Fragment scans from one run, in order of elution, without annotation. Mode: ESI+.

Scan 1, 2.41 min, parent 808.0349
Ion m/z	I
104.1077	4
487.2794	23
488.2830	5
546.3529	100
547.3563	17
808.0322	25

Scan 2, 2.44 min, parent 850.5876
Ion m/z	I
465.2339	15
487.2788	13
546.3524	62
568.3327	7
850.5895	100

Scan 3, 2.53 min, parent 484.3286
Ion m/z	I
310.3119	2
312.3157	3
341.3043	10
342.3074	9
343.3112	44
417.3347	1
423.2781	5
466.3204	19
467.3714	2
484.3300	100

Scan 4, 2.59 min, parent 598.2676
Ion m/z	I
469.1171	6
525.1796	43
581.2422	100
598.2695	20

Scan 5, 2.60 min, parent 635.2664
Ion m/z	I
184.0732	27
197.0801	23
257.1892	19
337.0234	15
355.2153	95
373.2300	39
523.1622	28
525.1752	28
532.1536	37
579.1558	29
579.2184	39
579.2388	10
581.2480	68
598.4456	30
617.4676	100
633.4492	51

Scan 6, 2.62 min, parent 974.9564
Ion m/z	I
581.2422	15
637.3055	100
638.3079	18
654.3311	16
659.2873	81
660.2909	13
974.9570	63

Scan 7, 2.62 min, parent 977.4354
Ion m/z	I
659.2867	100
660.2908	17
977.4368	79

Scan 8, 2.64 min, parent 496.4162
Ion m/z	I
86.0977	6
89.0600	3
104.1073	19
124.9995	7
133.0874	6
177.1110	4
184.0719	100
283.1761	13
313.2727	4
355.3210	5
393.3011	5
425.3799	5
435.3676	3
443.3826	3
476.7935	5
478.3295	29
479.3958	40
496.4207	58

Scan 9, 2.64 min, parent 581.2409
Ion m/z	I
147.1163	1
239.0459	2
337.0239	10
393.0857	8
413.0537	1
469.1169	10
525.1796	40
581.2425	100

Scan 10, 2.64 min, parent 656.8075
Ion m/z	I
393.0847	3
525.1802	10
526.1828	3
527.1854	6
528.1882	5
581.2435	37
582.2454	10
583.2472	24
584.2517	28
637.3047	100
638.3088	18
639.3096	39
640.3136	89
648.2941	4
654.3296	10
656.8093	17

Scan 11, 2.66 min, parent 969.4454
Ion m/z	I
643.3135	17
651.2994	13
651.8026	4
659.2865	52
660.2901	11
661.3232	8
969.4495	100

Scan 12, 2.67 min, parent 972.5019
Ion m/z	I
581.2418	15
637.3046	100
638.3095	22
654.3317	33
655.3351	7

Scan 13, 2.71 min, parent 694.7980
Ion m/z	I
59.0627	29
147.1178	3
239.0481	4
337.0242	18
393.0875	20
469.1196	17
525.1812	37
579.5349	18
581.2433	70
582.2462	3
637.3062	100
638.3088	11
656.2793	15
656.7817	5
665.2821	12
665.7872	4
686.2905	29
686.7931	12
694.8026	50

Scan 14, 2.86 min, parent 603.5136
Ion m/z	I
305.2658	2
322.2725	1
323.2765	24
325.2727	1
543.3698	2
585.4882	2
603.5154	100

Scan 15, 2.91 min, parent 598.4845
Ion m/z	I
89.0610	2
133.0854	5
177.1116	3
299.2957	3
309.1906	1
317.2701	1
318.2133	1
319.2208	1
320.2273	1
343.3234	2
371.2289	3
537.4306	1
539.3088	1
563.4965	3
580.4434	2
580.4995	2
581.2438	3
581.4617	27
596.5141	2
596.5551	1
598.4855	100

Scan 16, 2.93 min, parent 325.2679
Ion m/z	I
55.0588	1
81.0715	1
139.0750	3
149.0249	3
210.9342	5
251.2369	4
264.9909	7
280.1623	4
325.2699	100

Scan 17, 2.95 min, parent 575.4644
Ion m/z	I
59.0641	1
123.1164	1
125.0958	1
189.1650	1
277.2163	1
279.2246	1
297.2163	1
307.2238	1
319.2603	1
369.3541	1
375.3303	1
387.3563	1
387.3668	2
397.3109	1
401.3346	1
403.3552	1
433.3344	1
441.3670	1
443.3570	1
461.3619	2
515.3343	2
521.4438	3
539.4454	3
539.4663	1
557.3983	1
557.4554	22
573.6131	1
575.4630	100

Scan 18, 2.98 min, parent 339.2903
Ion m/z	I
67.0557	5
69.0720	6
81.0751	4
95.0904	3
98.9762	9
158.9937	4
180.9734	6
214.9523	10
256.9652	44
265.2553	9
274.9788	8
279.2320	16
303.3058	2
339.2917	100

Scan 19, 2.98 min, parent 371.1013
Ion m/z	I
59.0606	3
71.0874	6
73.0481	24
101.0587	11
111.0428	9
129.0552	36
147.0650	10
162.1358	7
241.1786	17
259.1849	18
266.9976	48
268.9771	14
281.0516	29
285.0117	15
310.3115	8
353.3008	8
355.0712	100
371.1026	52

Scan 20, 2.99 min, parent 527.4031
Ion m/z	I
59.0603	1
175.0143	2
331.1273	13
387.1934	13
509.3575	2
509.4339	2
527.4047	100

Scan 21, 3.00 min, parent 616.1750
Ion m/z	I
199.0173	1
199.0281	1
213.1078	1
245.2257	1
246.2290	1
281.2501	2
282.2532	4
283.2539	1
317.2702	2
318.2803	1
343.1732	1
427.3010	2
453.3564	3
498.1490	2
557.1583	11
563.4814	2
581.4111	4
581.5060	4
616.1763	100

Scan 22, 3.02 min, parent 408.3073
Ion m/z	I
81.0193	11
94.0267	4
150.0884	4
164.1032	6
178.1182	7
192.1331	5
195.1223	4
206.1505	9
220.1651	8
221.1739	64
222.1813	4
236.1595	4
248.1614	6
249.1671	3
250.1762	100
266.1719	34
362.3008	24
391.3419	5
406.2931	20
408.3075	67

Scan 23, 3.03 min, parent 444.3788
Ion m/z	I
59.0621	83
311.2926	10
391.3661	2
427.3884	3
444.3800	100

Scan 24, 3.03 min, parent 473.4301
Ion m/z	I
88.1118	100
420.3899	8
473.4300	50

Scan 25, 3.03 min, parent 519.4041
Ion m/z	I
133.0996	2
159.0659	2
239.1608	16
247.1732	2
267.1929	2
295.2263	3
299.0696	3
303.2295	4
381.2927	1
382.2990	9
382.3116	5
459.3076	2
460.2499	4
460.2805	1
463.3012	3
475.3760	13
484.3824	4
501.4542	4
502.3439	4
519.4016	100

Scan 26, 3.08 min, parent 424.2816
Ion m/z	I
96.9925	2
96.9986	1
222.1225	5
237.1481	41
252.1413	2
266.1499	12
306.2820	2
323.2243	16
341.2382	6
383.2434	6
406.3732	2
422.2644	8
424.2818	100

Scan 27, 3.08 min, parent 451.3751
Ion m/z	I
81.0699	2
173.0804	2
415.3571	3
416.3673	3
419.3489	5
433.3669	3
434.2959	3
451.3748	100

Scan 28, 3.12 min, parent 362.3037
Ion m/z	I
57.0726	4
71.0866	3
85.1019	3
95.0860	5
253.2523	25
271.2629	6
327.2893	100
345.2992	56
362.3013	5

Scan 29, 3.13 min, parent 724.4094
Ion m/z	I
88.1148	17
541.3904	8
664.4485	9
665.3763	19
707.4856	2
724.4067	100

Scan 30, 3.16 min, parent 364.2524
Ion m/z	I
57.0722	7
254.2535	4
255.2577	6
273.2694	3
323.2244	100
327.2881	6
329.2944	48
341.2372	32
347.3058	24
359.2491	6

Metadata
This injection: run type: pooled QC; method: QTOF positive mode
Data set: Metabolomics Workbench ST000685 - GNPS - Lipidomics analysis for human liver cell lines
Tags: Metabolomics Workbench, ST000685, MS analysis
